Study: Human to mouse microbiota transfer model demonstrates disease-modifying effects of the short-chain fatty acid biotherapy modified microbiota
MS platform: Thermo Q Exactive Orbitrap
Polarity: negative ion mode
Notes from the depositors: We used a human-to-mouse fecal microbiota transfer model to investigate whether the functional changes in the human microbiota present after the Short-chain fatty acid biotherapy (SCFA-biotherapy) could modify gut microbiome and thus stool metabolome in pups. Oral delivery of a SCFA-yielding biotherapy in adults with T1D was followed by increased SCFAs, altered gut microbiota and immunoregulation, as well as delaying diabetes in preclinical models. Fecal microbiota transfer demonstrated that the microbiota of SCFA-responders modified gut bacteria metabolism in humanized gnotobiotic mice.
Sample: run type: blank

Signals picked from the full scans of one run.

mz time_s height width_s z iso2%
119.0502 973 3.9e4 43 - -
714.5882 973 3.6e4 7 - -
220.8783 973 3.6e4 22 - -
161.9450 974 7.8e4 76 - -
116.9765 974 7.6e4 7 - -
160.9761 974 5.2e4 6 - -
220.1787 974 4.9e4 38 - -
160.9674 974 4.8e4 8 - -
87.0087 974 4.6e4 21 - -
295.2279 974 4.6e4 43 - -
589.7075 974 3.7e4 10 - -
539.7305 975 6.9e4 24 - -
582.6862 975 6.8e4 27 - -
547.7189 975 6.4e4 27 - -
288.0748 975 4.7e4 31 - -
528.7416 975 4.5e4 4 - -
151.0399 975 3.6e4 19 - -
742.6452 976 5.0e4 16 - -
154.9090 976 4.4e4 8 - -
760.6182 976 3.9e4 7 - -
205.1597 977 3.7e4 23 - -
680.6431 978 9.4e4 48 - -
490.7530 978 3.7e4 26 - -
176.9099 979 5.6e4 9 - -
272.8643 979 5.3e4 56 - -
530.6882 979 4.1e4 11 - -
156.9193 979 4.0e4 14 - -
128.0716 979 3.5e4 7 - -
250.1449 979 3.4e4 14 - -
704.6917 979 3.4e4 7 - -
160.9238 980 1.0e5 16 - -
136.9228 980 4.7e4 9 - -
736.5727 980 3.5e4 8 - -
160.9722 981 1.2e5 5 - -
566.6974 981 5.3e4 23 - -
139.9559 981 3.9e4 16 - -
172.9098 981 3.8e4 19 - -
296.8501 981 3.7e4 13 - -
102.9897 981 3.3e4 11 - -
618.6489 982 7.6e4 49 - -
644.6910 982 4.4e4 7 - -
666.6518 982 4.4e4 9 - -
858.5799 982 4.1e4 6 - -
140.9396 983 1.5e5 83 - -
198.8975 983 7.2e4 13 - -
740.6417 983 6.0e4 15 - -
698.6150 983 6.0e4 34 - -
659.6650 983 4.9e4 8 - -
115.0037 983 4.8e4 24 - -
190.8827 983 3.5e4 33 - -
284.9867 984 1.2e5 12 - -
139.9643 984 5.7e4 19 - -
222.9241 984 5.6e4 78 - -
140.9728 984 4.1e4 17 - -
375.7769 984 3.6e4 6 - -
87.0451 984 3.4e4 10 - -
103.0036 985 1.3e5 35 - -
528.7405 985 7.6e4 33 - -
597.3862 985 6.3e4 28 - -
288.0749 985 3.7e4 9 - -
559.7074 986 8.8e4 3 - -
344.8238 986 8.2e4 87 - -
129.0557 986 6.2e4 59 - -
482.7989 986 6.0e4 52 - -
760.6177 986 5.9e4 15 - -
567.6935 986 5.8e4 12 - -
174.9499 986 4.5e4 22 - -
571.7311 986 4.2e4 7 - -
196.9325 986 4.0e4 10 - -
598.6611 987 9.6e4 26 - -
634.6224 987 8.7e4 35 - -
834.5306 987 5.1e4 8 - -
103.0148 987 4.9e4 88 - -
362.7960 987 4.6e4 5 - -
597.6985 987 4.0e4 10 - -
589.7085 988 5.2e4 9 - -
324.0345 988 5.1e4 43 - -
201.9453 988 4.8e4 9 - -
532.6845 988 4.6e4 8 - -
522.7535 988 9.6e4 55 - -
508.7322 988 6.8e4 15 - -
439.7744 988 5.5e4 24 - -
172.8815 988 4.6e4 22 - -
197.0455 988 3.6e4 28 - -
221.8906 989 1.2e5 36 - -
622.7091 989 7.6e4 37 - -
479.7609 989 4.4e4 14 - -
160.9675 990 1.1e5 11 - -
734.5747 990 8.7e4 22 - -
796.5758 990 4.7e4 16 - -
125.0356 990 4.7e4 45 - -
139.9595 990 4.4e4 21 - -
758.6205 991 9.3e4 19 - -
529.7403 991 8.2e4 23 - -
150.9470 991 5.3e4 18 - -
91.0220 991 3.9e4 24 - -
184.9292 992 1.4e5 82 - -
498.7086 993 1.3e5 47 - -
356.8172 993 6.1e4 30 - -
92.0654 993 3.8e4 30 - -
